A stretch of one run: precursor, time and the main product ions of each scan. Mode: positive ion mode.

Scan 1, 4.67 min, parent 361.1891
x 361.1918 | relInt 100; x 249.0666 | relInt 36; x 305.1327 | relInt 31; x 320.2930 | relInt 7; x 301.1418 | relInt 6; x 240.9999 | relInt 4; x 155.0242 | relInt 4; x 164.0792 | relInt 3; x 326.2254 | relInt 2; x 320.3136 | relInt 2

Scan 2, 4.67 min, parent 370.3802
x 370.3827 | relInt 100; x 59.0634 | relInt 63; x 312.3278 | relInt 37; x 352.3673 | relInt 6; x 310.3157 | relInt 5; x 282.3208 | relInt 5; x 353.2998 | relInt 3; x 353.3448 | relInt 3; x 353.2211 | relInt 3; x 325.3363 | relInt 2

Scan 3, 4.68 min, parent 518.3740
x 518.3779 | relInt 100; x 473.3162 | relInt 92; x 361.1935 | relInt 53; x 417.2554 | relInt 32; x 305.1289 | relInt 9; x 249.0695 | relInt 6; x 516.7147 | relInt 3; x 483.3652 | relInt 3; x 381.2915 | relInt 3; x 159.0652 | relInt 2

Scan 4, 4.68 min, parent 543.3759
x 71.0620 | relInt 100; x 508.3268 | relInt 67; x 508.4526 | relInt 23; x 153.0676 | relInt 16; x 153.1383 | relInt 3

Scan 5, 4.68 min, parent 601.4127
x 601.4153 | relInt 100; x 129.1024 | relInt 61; x 87.0559 | relInt 19; x 304.3298 | relInt 5; x 495.3163 | relInt 2

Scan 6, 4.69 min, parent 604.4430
x 604.4514 | relInt 100; x 326.3424 | relInt 74; x 132.1389 | relInt 52; x 326.2882 | relInt 13; x 279.1607 | relInt 7; x 205.0869 | relInt 7; x 326.3824 | relInt 6; x 86.0977 | relInt 5; x 149.0213 | relInt 4; x 132.1167 | relInt 4

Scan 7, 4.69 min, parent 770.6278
x 770.6281 | relInt 100; x 298.3101 | relInt 64; x 473.3146 | relInt 26; x 417.2576 | relInt 10; x 474.3209 | relInt 4; x 361.2052 | relInt 3; x 361.1818 | relInt 3; x 296.3256 | relInt 2; x 629.5745 | relInt 2; x 475.3232 | relInt 1

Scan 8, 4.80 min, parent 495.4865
x 413.2650 | relInt 100; x 495.4864 | relInt 55; x 59.0631 | relInt 11; x 301.1382 | relInt 8; x 477.2553 | relInt 7; x 477.4697 | relInt 4; x 477.2236 | relInt 3; x 437.3700 | relInt 3

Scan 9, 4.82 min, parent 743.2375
x 743.2327 | relInt 100; x 270.3155 | relInt 74; x 628.5385 | relInt 40; x 353.3528 | relInt 26; x 271.3166 | relInt 25; x 708.5322 | relInt 11; x 683.2646 | relInt 8; x 352.3493 | relInt 6; x 59.0604 | relInt 6; x 628.5158 | relInt 5

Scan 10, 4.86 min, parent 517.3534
x 457.2895 | relInt 100; x 127.0989 | relInt 83; x 444.2673 | relInt 31; x 443.3723 | relInt 31; x 439.1274 | relInt 31; x 59.0616 | relInt 30; x 191.1611 | relInt 27; x 301.1433 | relInt 26; x 323.2253 | relInt 22; x 482.3585 | relInt 22

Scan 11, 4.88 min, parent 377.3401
x 377.3397 | relInt 100; x 256.9667 | relInt 18; x 217.0513 | relInt 6; x 261.0482 | relInt 5; x 317.0273 | relInt 3; x 360.3596 | relInt 2; x 261.0316 | relInt 2; x 296.3340 | relInt 2; x 160.9881 | relInt 1; x 149.0164 | relInt 1

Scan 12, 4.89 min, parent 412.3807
x 354.3727 | relInt 100; x 412.3842 | relInt 54; x 59.0629 | relInt 49; x 284.2928 | relInt 43; x 324.3178 | relInt 20; x 395.3876 | relInt 14; x 352.3213 | relInt 7; x 380.3577 | relInt 4; x 301.1387 | relInt 4; x 395.3345 | relInt 3

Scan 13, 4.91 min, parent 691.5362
x 413.2660 | relInt 100; x 301.1406 | relInt 32; x 691.5385 | relInt 18; x 300.3260 | relInt 11; x 301.3310 | relInt 8; x 184.0715 | relInt 5

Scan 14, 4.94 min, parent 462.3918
x 462.3911 | relInt 100; x 444.3867 | relInt 60; x 254.2845 | relInt 30; x 296.2956 | relInt 9; x 341.0199 | relInt 5; x 445.1173 | relInt 5; x 277.1227 | relInt 4; x 445.4052 | relInt 3; x 271.3130 | relInt 3; x 100.0761 | relInt 2

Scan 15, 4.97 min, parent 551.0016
x 551.0028 | relInt 100; x 494.9450 | relInt 8; x 140.1438 | relInt 7; x 510.3118 | relInt 6; x 509.3182 | relInt 2; x 510.3315 | relInt 2; x 438.8686 | relInt 2; x 58.0671 | relInt 2; x 491.2610 | relInt 2; x 488.9612 | relInt 1

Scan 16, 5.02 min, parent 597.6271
x 298.3103 | relInt 100; x 300.3257 | relInt 46; x 597.6290 | relInt 32

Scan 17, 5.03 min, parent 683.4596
x 683.4650 | relInt 100; x 300.3266 | relInt 27; x 384.3391 | relInt 26; x 383.3255 | relInt 16; x 666.4449 | relInt 10; x 384.3724 | relInt 8; x 384.3921 | relInt 7; x 264.2723 | relInt 6; x 383.3508 | relInt 5; x 59.0636 | relInt 4

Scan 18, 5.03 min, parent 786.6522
x 786.6519 | relInt 100; x 487.3341 | relInt 36; x 300.3264 | relInt 23; x 431.2714 | relInt 13; x 375.2093 | relInt 8; x 319.1455 | relInt 1; x 184.0744 | relInt 1; x 597.4890 | relInt 1

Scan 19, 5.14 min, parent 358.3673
x 340.3784 | relInt 100; x 341.0951 | relInt 20; x 272.2949 | relInt 19; x 256.3009 | relInt 18; x 254.2841 | relInt 10; x 341.3609 | relInt 8; x 338.3791 | relInt 5; x 256.9651 | relInt 4

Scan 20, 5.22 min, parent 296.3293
x 149.0232 | relInt 100; x 279.1590 | relInt 21; x 296.3306 | relInt 20; x 205.0859 | relInt 18; x 121.0287 | relInt 3

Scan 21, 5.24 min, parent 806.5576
x 806.5613 | relInt 100; x 708.5744 | relInt 24; x 184.0733 | relInt 10; x 726.5230 | relInt 5; x 726.5925 | relInt 5; x 621.5547 | relInt 4; x 262.2532 | relInt 3; x 546.5331 | relInt 3; x 661.4513 | relInt 3; x 414.2707 | relInt 3

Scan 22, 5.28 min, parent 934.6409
x 934.6415 | relInt 100; x 749.4282 | relInt 18; x 693.3638 | relInt 13; x 527.3018 | relInt 10; x 731.4183 | relInt 10; x 805.4933 | relInt 7; x 637.2970 | relInt 6; x 581.2404 | relInt 6; x 675.3585 | relInt 5; x 415.1722 | relInt 5

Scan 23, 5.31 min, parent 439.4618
x 439.4657 | relInt 100; x 88.1131 | relInt 18; x 379.1266 | relInt 13; x 352.3494 | relInt 9; x 398.3012 | relInt 8; x 381.3884 | relInt 8; x 324.3537 | relInt 7; x 282.3208 | relInt 6; x 352.3694 | relInt 4; x 59.0620 | relInt 4

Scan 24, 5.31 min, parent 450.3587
x 59.0629 | relInt 100; x 391.2867 | relInt 21; x 149.0287 | relInt 13; x 60.0664 | relInt 13; x 433.3476 | relInt 8; x 432.3858 | relInt 5; x 60.0801 | relInt 5; x 88.1135 | relInt 4; x 60.0871 | relInt 3; x 129.1400 | relInt 3

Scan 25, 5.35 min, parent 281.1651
x 151.0271 | relInt 100; x 150.0258 | relInt 79; x 149.0226 | relInt 63; x 281.1629 | relInt 31; x 207.0901 | relInt 22; x 206.0881 | relInt 10; x 121.0297 | relInt 4; x 205.0830 | relInt 4; x 123.0307 | relInt 4; x 239.1539 | relInt 4

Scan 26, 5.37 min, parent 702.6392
x 312.3631 | relInt 100; x 702.6365 | relInt 26; x 184.0734 | relInt 8

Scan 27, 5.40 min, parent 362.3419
x 362.3416 | relInt 100; x 327.2543 | relInt 12; x 345.2697 | relInt 7; x 302.1484 | relInt 4; x 345.2974 | relInt 3; x 185.1165 | relInt 2; x 133.0975 | relInt 2; x 199.1350 | relInt 2; x 345.1925 | relInt 2; x 345.2319 | relInt 2

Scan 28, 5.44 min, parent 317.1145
x 317.1161 | relInt 100; x 256.9633 | relInt 20; x 256.9832 | relInt 7; x 174.0671 | relInt 6; x 256.9758 | relInt 6; x 163.1143 | relInt 5; x 59.0617 | relInt 5; x 163.1039 | relInt 3; x 218.0173 | relInt 3; x 282.2153 | relInt 1

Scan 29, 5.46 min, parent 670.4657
x 653.4457 | relInt 100; x 670.4757 | relInt 82; x 312.3618 | relInt 18; x 533.3870 | relInt 17; x 413.3269 | relInt 15; x 119.0836 | relInt 12; x 267.2613 | relInt 5; x 515.3829 | relInt 5; x 313.3607 | relInt 5; x 515.3601 | relInt 4

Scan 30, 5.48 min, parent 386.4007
x 386.3991 | relInt 100; x 368.3555 | relInt 50; x 282.3201 | relInt 18; x 298.3136 | relInt 13; x 369.1247 | relInt 7; x 280.3001 | relInt 7; x 368.3913 | relInt 6; x 369.3326 | relInt 5; x 326.3416 | relInt 4; x 301.1507 | relInt 3

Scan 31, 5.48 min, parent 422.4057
x 381.3266 | relInt 100; x 315.0102 | relInt 82; x 312.3621 | relInt 80; x 404.3828 | relInt 65; x 405.2581 | relInt 62; x 149.0287 | relInt 59; x 371.7353 | relInt 55; x 362.3446 | relInt 52; x 381.3072 | relInt 40; x 405.2916 | relInt 36

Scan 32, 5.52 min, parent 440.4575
x 440.4540 | relInt 100; x 382.4054 | relInt 37; x 422.4320 | relInt 18; x 59.0622 | relInt 12; x 88.1151 | relInt 4; x 268.3078 | relInt 4; x 198.9872 | relInt 3; x 354.3831 | relInt 3; x 99.0175 | relInt 3; x 312.3200 | relInt 2

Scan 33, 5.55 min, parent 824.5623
x 824.5710 | relInt 100; x 737.4504 | relInt 40; x 455.1895 | relInt 31; x 726.5944 | relInt 28; x 312.3647 | relInt 26; x 744.5947 | relInt 20; x 625.5263 | relInt 11; x 806.5458 | relInt 11; x 726.5718 | relInt 11; x 625.5048 | relInt 11

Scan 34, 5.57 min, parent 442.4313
x 88.1119 | relInt 100; x 442.4262 | relInt 37; x 384.3843 | relInt 26; x 354.3750 | relInt 24; x 355.3773 | relInt 23; x 89.1156 | relInt 20; x 368.3563 | relInt 10; x 366.3716 | relInt 5; x 425.3560 | relInt 4; x 282.3157 | relInt 3

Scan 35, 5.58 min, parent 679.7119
x 354.3734 | relInt 100; x 326.3770 | relInt 21; x 326.3394 | relInt 6; x 312.3592 | relInt 2

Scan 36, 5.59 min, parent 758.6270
x 368.3530 | relInt 100; x 312.3651 | relInt 34; x 368.4265 | relInt 24; x 184.0724 | relInt 18; x 282.3181 | relInt 18; x 326.3386 | relInt 11; x 617.4589 | relInt 7; x 308.3427 | relInt 6; x 376.3643 | relInt 4; x 282.3046 | relInt 4

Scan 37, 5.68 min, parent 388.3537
x 388.3564 | relInt 100; x 371.3132 | relInt 39; x 129.0545 | relInt 14; x 259.1907 | relInt 7; x 241.1781 | relInt 6; x 147.0635 | relInt 6; x 371.2333 | relInt 6; x 111.0425 | relInt 4; x 101.0605 | relInt 4; x 105.0342 | relInt 4

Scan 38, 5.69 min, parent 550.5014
x 550.4958 | relInt 100; x 533.4823 | relInt 43; x 477.3032 | relInt 34; x 365.1743 | relInt 6; x 492.4326 | relInt 5; x 364.1861 | relInt 5; x 476.2935 | relInt 5; x 363.1714 | relInt 4; x 421.2493 | relInt 4; x 533.4204 | relInt 3

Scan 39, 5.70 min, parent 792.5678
x 792.5598 | relInt 100; x 339.2901 | relInt 43; x 607.5554 | relInt 21; x 775.5344 | relInt 15; x 184.0724 | relInt 9; x 649.5403 | relInt 7; x 341.3041 | relInt 7; x 651.5263 | relInt 5; x 734.5450 | relInt 5; x 775.5834 | relInt 4

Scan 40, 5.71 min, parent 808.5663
x 808.5710 | relInt 100; x 710.5966 | relInt 18; x 184.0724 | relInt 10; x 623.5065 | relInt 4; x 728.5992 | relInt 4; x 548.5358 | relInt 4; x 264.2671 | relInt 3; x 650.4284 | relInt 3; x 537.3434 | relInt 2; x 548.5614 | relInt 2

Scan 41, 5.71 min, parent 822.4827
x 822.4882 | relInt 100; x 637.5237 | relInt 8; x 579.5421 | relInt 6; x 354.3843 | relInt 4; x 735.4240 | relInt 4; x 354.4103 | relInt 2; x 740.5840 | relInt 2; x 764.5193 | relInt 2; x 762.4911 | relInt 2; x 527.3700 | relInt 2

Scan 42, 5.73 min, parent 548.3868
x 472.4156 | relInt 100; x 475.3006 | relInt 82; x 531.4065 | relInt 50; x 490.4235 | relInt 48; x 363.1733 | relInt 27; x 282.3166 | relInt 24; x 419.2301 | relInt 15; x 324.3280 | relInt 13; x 307.1103 | relInt 8; x 548.3939 | relInt 7

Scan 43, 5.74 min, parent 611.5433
x 611.5403 | relInt 100; x 499.2389 | relInt 66; x 555.2969 | relInt 26; x 443.1729 | relInt 16; x 555.3173 | relInt 13; x 387.1125 | relInt 5; x 553.5379 | relInt 3; x 59.0634 | relInt 3; x 609.5576 | relInt 2

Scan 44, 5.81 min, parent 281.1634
x 151.0281 | relInt 100; x 150.0272 | relInt 74; x 149.0231 | relInt 54; x 207.0910 | relInt 17; x 206.0910 | relInt 8; x 205.0866 | relInt 5; x 123.0333 | relInt 5; x 122.0308 | relInt 3; x 121.0275 | relInt 3

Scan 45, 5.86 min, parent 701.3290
x 575.5003 | relInt 100; x 184.0713 | relInt 6; x 539.5070 | relInt 4

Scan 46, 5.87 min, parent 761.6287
x 703.5768 | relInt 100; x 184.0736 | relInt 24

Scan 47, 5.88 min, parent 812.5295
x 812.5389 | relInt 100; x 627.5334 | relInt 71; x 671.4999 | relInt 17; x 341.3055 | relInt 3; x 207.9988 | relInt 2; x 603.5364 | relInt 2; x 570.5712 | relInt 1

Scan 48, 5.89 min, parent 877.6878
x 703.5738 | relInt 100; x 877.6921 | relInt 90; x 819.5765 | relInt 27; x 184.0725 | relInt 23; x 600.5424 | relInt 17; x 860.5737 | relInt 9; x 790.5281 | relInt 6; x 298.3494 | relInt 6; x 762.6176 | relInt 6; x 605.5625 | relInt 5

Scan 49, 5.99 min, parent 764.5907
x 623.5043 | relInt 100; x 706.5392 | relInt 54; x 579.5281 | relInt 13; x 337.2740 | relInt 10; x 184.0732 | relInt 8; x 578.5217 | relInt 2

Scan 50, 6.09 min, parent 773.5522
x 773.5573 | relInt 100; x 755.6237 | relInt 51; x 340.2922 | relInt 20; x 339.2875 | relInt 15; x 593.5762 | relInt 15; x 575.5615 | relInt 12; x 563.5544 | relInt 5; x 264.2688 | relInt 4; x 184.0719 | relInt 4; x 588.5329 | relInt 3

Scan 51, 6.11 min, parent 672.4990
x 672.5014 | relInt 100; x 285.2436 | relInt 25; x 388.2614 | relInt 15; x 531.4785 | relInt 12; x 509.4676 | relInt 7; x 509.4470 | relInt 6; x 311.2653 | relInt 3; x 427.3176 | relInt 3; x 408.2510 | relInt 3; x 390.2741 | relInt 3

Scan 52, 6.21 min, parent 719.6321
x 184.0733 | relInt 100; x 185.0762 | relInt 34; x 186.0774 | relInt 15; x 701.5898 | relInt 6; x 124.9997 | relInt 3; x 717.3004 | relInt 3

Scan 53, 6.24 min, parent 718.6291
x 184.0731 | relInt 100; x 185.0760 | relInt 26; x 700.5857 | relInt 7; x 577.5172 | relInt 4; x 124.9994 | relInt 4; x 716.3044 | relInt 3

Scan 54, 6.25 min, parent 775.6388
x 717.5909 | relInt 100; x 590.5598 | relInt 38; x 775.6370 | relInt 35; x 184.0719 | relInt 29; x 613.6016 | relInt 24; x 595.5829 | relInt 14; x 591.5332 | relInt 7; x 612.5995 | relInt 6; x 386.2646 | relInt 6; x 634.5104 | relInt 5

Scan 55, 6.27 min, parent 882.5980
x 605.5514 | relInt 100; x 882.6039 | relInt 50; x 865.5840 | relInt 13; x 184.0735 | relInt 3

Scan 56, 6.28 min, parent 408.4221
x 408.4196 | relInt 100; x 149.0233 | relInt 30; x 391.2869 | relInt 21; x 326.3420 | relInt 11; x 167.0357 | relInt 4; x 279.1585 | relInt 3; x 390.4077 | relInt 2; x 83.0500 | relInt 2; x 282.3233 | relInt 1; x 71.0883 | relInt 1

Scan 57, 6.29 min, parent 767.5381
x 767.5375 | relInt 100; x 626.5149 | relInt 76; x 625.5179 | relInt 13; x 582.5477 | relInt 12; x 624.5054 | relInt 11; x 758.5671 | relInt 6; x 759.5734 | relInt 6; x 580.5361 | relInt 5; x 581.5442 | relInt 5; x 579.5349 | relInt 4

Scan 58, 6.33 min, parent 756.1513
x 184.0749 | relInt 100; x 558.5724 | relInt 27; x 185.0781 | relInt 11

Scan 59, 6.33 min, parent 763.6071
x 763.5983 | relInt 100; x 578.5216 | relInt 17; x 184.0734 | relInt 10; x 577.5173 | relInt 3; x 622.4999 | relInt 2; x 623.5125 | relInt 2; x 579.5375 | relInt 2; x 185.0784 | relInt 1; x 186.0786 | relInt 1; x 720.4716 | relInt 1

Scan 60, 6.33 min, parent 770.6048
x 581.5406 | relInt 100; x 580.5385 | relInt 21; x 579.5355 | relInt 15; x 753.5585 | relInt 10

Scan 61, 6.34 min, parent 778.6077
x 720.5520 | relInt 100; x 593.5424 | relInt 75; x 184.0733 | relInt 48; x 623.5018 | relInt 16; x 592.5479 | relInt 13; x 637.5331 | relInt 11; x 605.5422 | relInt 8; x 591.5403 | relInt 7; x 606.5593 | relInt 6; x 592.5210 | relInt 6

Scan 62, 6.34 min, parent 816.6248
x 758.5689 | relInt 100; x 631.5592 | relInt 15; x 184.0737 | relInt 13

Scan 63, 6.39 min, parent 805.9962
x 184.0714 | relInt 100; x 747.5710 | relInt 91; x 605.5493 | relInt 41; x 784.5829 | relInt 12; x 747.4885 | relInt 12; x 649.5306 | relInt 6; x 803.9962 | relInt 5; x 410.4484 | relInt 5; x 748.5521 | relInt 4; x 185.0739 | relInt 4

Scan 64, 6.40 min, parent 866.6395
x 808.5841 | relInt 100; x 681.5793 | relInt 35; x 184.0719 | relInt 10

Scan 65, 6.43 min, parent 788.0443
x 603.5347 | relInt 100; x 184.0724 | relInt 29; x 185.0749 | relInt 11; x 186.0798 | relInt 6; x 647.5074 | relInt 2; x 340.3974 | relInt 2

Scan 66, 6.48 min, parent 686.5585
x 523.4708 | relInt 100; x 391.2860 | relInt 63; x 413.2867 | relInt 33; x 149.0233 | relInt 23; x 441.3180 | relInt 21; x 279.1602 | relInt 21; x 427.3083 | relInt 16; x 537.4962 | relInt 13; x 340.4017 | relInt 12; x 376.2615 | relInt 12

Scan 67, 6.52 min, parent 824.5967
x 766.5762 | relInt 100; x 184.0739 | relInt 13; x 625.5153 | relInt 6

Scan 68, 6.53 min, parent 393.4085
x 393.4078 | relInt 100; x 149.0232 | relInt 15; x 150.0271 | relInt 14; x 151.0259 | relInt 8; x 376.2609 | relInt 3; x 280.1670 | relInt 2; x 57.0722 | relInt 2; x 375.4031 | relInt 1; x 323.3146 | relInt 1; x 123.1177 | relInt 1

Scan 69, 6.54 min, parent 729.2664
x 549.5402 | relInt 100; x 548.5383 | relInt 49; x 548.5485 | relInt 47; x 264.2743 | relInt 42; x 567.5511 | relInt 36; x 547.5220 | relInt 33; x 184.0724 | relInt 33; x 531.5627 | relInt 26; x 265.2684 | relInt 25; x 566.5577 | relInt 20

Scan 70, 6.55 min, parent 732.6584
x 184.0730 | relInt 100; x 185.0759 | relInt 35; x 714.5974 | relInt 11; x 124.9999 | relInt 5; x 730.2709 | relInt 4

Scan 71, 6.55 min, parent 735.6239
x 184.0726 | relInt 100; x 185.0753 | relInt 31; x 733.2269 | relInt 6; x 124.9993 | relInt 5

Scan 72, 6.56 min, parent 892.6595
x 834.6000 | relInt 100; x 707.5995 | relInt 36; x 184.0732 | relInt 11; x 650.6390 | relInt 9; x 832.5437 | relInt 8; x 615.5690 | relInt 7; x 812.6837 | relInt 7; x 794.6503 | relInt 4; x 718.5532 | relInt 3; x 791.5403 | relInt 2

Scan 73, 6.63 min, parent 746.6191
x 728.5929 | relInt 100; x 184.0735 | relInt 75; x 549.4869 | relInt 63; x 313.2733 | relInt 49; x 311.2580 | relInt 28; x 566.5400 | relInt 24; x 548.5312 | relInt 22; x 567.4941 | relInt 20; x 265.2718 | relInt 10; x 565.5358 | relInt 9

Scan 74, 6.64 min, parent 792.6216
x 734.5687 | relInt 100; x 607.5563 | relInt 87; x 184.0729 | relInt 42; x 651.5336 | relInt 25; x 606.5522 | relInt 19; x 605.5473 | relInt 12

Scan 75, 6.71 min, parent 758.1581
x 184.0736 | relInt 100; x 185.0774 | relInt 5; x 755.6035 | relInt 5; x 733.6236 | relInt 5; x 756.5651 | relInt 4; x 734.5861 | relInt 3; x 696.5131 | relInt 3; x 734.5574 | relInt 3; x 480.3282 | relInt 2

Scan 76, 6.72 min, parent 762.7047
x 184.0730 | relInt 100; x 185.0757 | relInt 56; x 186.0776 | relInt 33; x 760.1572 | relInt 13; x 125.0001 | relInt 7; x 86.0978 | relInt 3; x 497.3419 | relInt 2

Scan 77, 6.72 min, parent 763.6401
x 184.0736 | relInt 100; x 185.0769 | relInt 47; x 186.0779 | relInt 35; x 761.1544 | relInt 5; x 187.0808 | relInt 5; x 125.0000 | relInt 3

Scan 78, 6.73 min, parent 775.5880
x 339.2887 | relInt 100; x 340.2927 | relInt 77; x 386.2777 | relInt 72; x 385.2745 | relInt 65; x 634.5291 | relInt 38; x 390.2797 | relInt 36; x 391.2800 | relInt 29; x 338.3053 | relInt 12; x 757.5413 | relInt 11; x 590.5541 | relInt 10

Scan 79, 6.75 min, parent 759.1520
x 184.0717 | relInt 100; x 185.0730 | relInt 13; x 757.5572 | relInt 12; x 605.5616 | relInt 11; x 264.2676 | relInt 9; x 756.5283 | relInt 7; x 756.5928 | relInt 7; x 734.5488 | relInt 5; x 757.6049 | relInt 4; x 740.6317 | relInt 4

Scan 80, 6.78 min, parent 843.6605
x 760.5847 | relInt 100; x 658.5856 | relInt 96; x 702.5518 | relInt 19; x 184.0737 | relInt 12; x 657.5742 | relInt 10; x 785.5863 | relInt 5; x 786.5903 | relInt 2; x 786.6216 | relInt 2; x 784.5781 | relInt 2

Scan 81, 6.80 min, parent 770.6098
x 770.6007 | relInt 100; x 629.5417 | relInt 45; x 752.6015 | relInt 34; x 184.0726 | relInt 13; x 590.5514 | relInt 12; x 572.5414 | relInt 10; x 628.5332 | relInt 6; x 262.2534 | relInt 5; x 627.5358 | relInt 4; x 560.5385 | relInt 2

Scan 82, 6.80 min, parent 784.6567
x 184.0727 | relInt 100; x 766.6561 | relInt 83; x 604.6048 | relInt 35; x 725.4978 | relInt 26; x 264.2681 | relInt 20; x 782.5739 | relInt 13; x 760.5950 | relInt 13; x 601.5036 | relInt 11; x 586.5844 | relInt 10; x 579.5227 | relInt 7

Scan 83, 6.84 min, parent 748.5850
x 748.5818 | relInt 100; x 605.5508 | relInt 35; x 184.0727 | relInt 17; x 705.4853 | relInt 5; x 731.5632 | relInt 2; x 586.5684 | relInt 2; x 607.5118 | relInt 1; x 568.5570 | relInt 1; x 385.2754 | relInt 1; x 585.5314 | relInt 1

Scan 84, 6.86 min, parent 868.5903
x 810.6016 | relInt 100; x 683.5984 | relInt 20; x 184.0732 | relInt 9; x 727.5670 | relInt 7

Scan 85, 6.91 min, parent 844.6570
x 786.6022 | relInt 100; x 659.5981 | relInt 40; x 703.5657 | relInt 11; x 184.0732 | relInt 11

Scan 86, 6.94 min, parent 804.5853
x 619.5655 | relInt 100; x 605.5488 | relInt 25; x 624.5720 | relInt 16; x 746.5694 | relInt 8; x 184.0730 | relInt 8; x 413.2657 | relInt 3; x 264.2646 | relInt 3; x 745.5475 | relInt 3; x 414.2710 | relInt 2; x 689.6558 | relInt 2

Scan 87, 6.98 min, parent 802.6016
x 802.6076 | relInt 100; x 744.5863 | relInt 36; x 603.5318 | relInt 13; x 184.0733 | relInt 7; x 413.3033 | relInt 6; x 661.5555 | relInt 4; x 415.3221 | relInt 3; x 390.2707 | relInt 2; x 389.3089 | relInt 2; x 742.5742 | relInt 2

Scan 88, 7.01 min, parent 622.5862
x 622.5938 | relInt 100; x 604.5664 | relInt 11; x 605.5086 | relInt 10; x 546.5315 | relInt 8; x 59.0627 | relInt 8; x 586.5646 | relInt 7; x 564.5251 | relInt 5; x 564.5574 | relInt 4; x 604.6068 | relInt 3; x 262.2456 | relInt 3

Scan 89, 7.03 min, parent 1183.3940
x 1183.3890 | relInt 100; x 1120.3671 | relInt 45; x 1120.6973 | relInt 41; x 1173.2646 | relInt 16; x 1087.3364 | relInt 12; x 1178.0557 | relInt 11; x 1173.7570 | relInt 11; x 993.6626 | relInt 11; x 937.1056 | relInt 10; x 289.1507 | relInt 10

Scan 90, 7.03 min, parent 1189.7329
x 1184.0558 | relInt 100; x 1184.3903 | relInt 44; x 1121.0315 | relInt 29; x 1121.3718 | relInt 14; x 1189.7335 | relInt 12; x 1178.3815 | relInt 8; x 1173.7662 | relInt 6; x 1183.7333 | relInt 6; x 1050.6787 | relInt 6; x 994.1407 | relInt 6

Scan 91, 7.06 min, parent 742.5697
x 724.6117 | relInt 100; x 562.5573 | relInt 43; x 264.2690 | relInt 28; x 683.4962 | relInt 12; x 544.5475 | relInt 11; x 580.5703 | relInt 7; x 278.2836 | relInt 3; x 282.2789 | relInt 3; x 627.5341 | relInt 3; x 250.2528 | relInt 3

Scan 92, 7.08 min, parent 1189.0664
x 1183.7249 | relInt 100; x 1183.3866 | relInt 62; x 1120.6981 | relInt 30; x 1120.3647 | relInt 25; x 1178.0388 | relInt 10; x 993.6505 | relInt 8; x 1087.6697 | relInt 8; x 937.1104 | relInt 7; x 1189.0638 | relInt 7; x 1173.7590 | relInt 7

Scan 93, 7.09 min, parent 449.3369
x 449.3366 | relInt 100; x 59.0636 | relInt 49

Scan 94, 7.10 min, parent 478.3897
x 88.1132 | relInt 100; x 337.2686 | relInt 8; x 342.3017 | relInt 6; x 460.4798 | relInt 2; x 88.0795 | relInt 2

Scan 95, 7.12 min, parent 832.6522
x 774.6023 | relInt 100; x 832.6484 | relInt 51; x 184.0724 | relInt 21; x 814.6827 | relInt 5; x 649.5163 | relInt 5; x 647.6011 | relInt 5; x 747.6085 | relInt 4; x 814.7411 | relInt 3; x 773.5131 | relInt 3; x 773.4727 | relInt 2

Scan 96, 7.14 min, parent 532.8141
x 310.3481 | relInt 100; x 282.3076 | relInt 55; x 514.4534 | relInt 26; x 338.3402 | relInt 21; x 515.4607 | relInt 20; x 490.4645 | relInt 19; x 282.3206 | relInt 15; x 181.1155 | relInt 8; x 88.1161 | relInt 3

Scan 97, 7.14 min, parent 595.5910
x 595.5886 | relInt 100; x 577.5259 | relInt 57; x 339.2885 | relInt 17; x 313.2701 | relInt 16; x 264.2655 | relInt 13; x 59.0641 | relInt 7; x 577.6046 | relInt 4; x 565.5616 | relInt 4; x 265.2806 | relInt 4; x 266.2767 | relInt 3

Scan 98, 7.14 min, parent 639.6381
x 639.6396 | relInt 100; x 88.1134 | relInt 34; x 534.5218 | relInt 21; x 622.4084 | relInt 11; x 264.2719 | relInt 5; x 566.3429 | relInt 4; x 552.5334 | relInt 3; x 516.5220 | relInt 3; x 552.5492 | relInt 3; x 282.2749 | relInt 2

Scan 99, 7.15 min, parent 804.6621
x 746.6038 | relInt 100; x 804.6686 | relInt 12; x 184.0729 | relInt 11; x 619.5719 | relInt 3

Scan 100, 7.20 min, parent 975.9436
x 424.4146 | relInt 100; x 534.5387 | relInt 41; x 552.5373 | relInt 41; x 534.5128 | relInt 23; x 975.9513 | relInt 14; x 382.4121 | relInt 6; x 338.3863 | relInt 4; x 424.4721 | relInt 3; x 338.3648 | relInt 3; x 838.6352 | relInt 2

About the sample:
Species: Mus musculus
Study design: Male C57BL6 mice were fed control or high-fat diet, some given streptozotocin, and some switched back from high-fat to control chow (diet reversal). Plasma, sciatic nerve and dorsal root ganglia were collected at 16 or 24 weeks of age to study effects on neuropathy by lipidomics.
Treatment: high-fat diet plus streptozotocin, diet reversed to control
Time: 24 weeks of age
Material: dorsal root ganglia
Strain: C57BL/6
Project: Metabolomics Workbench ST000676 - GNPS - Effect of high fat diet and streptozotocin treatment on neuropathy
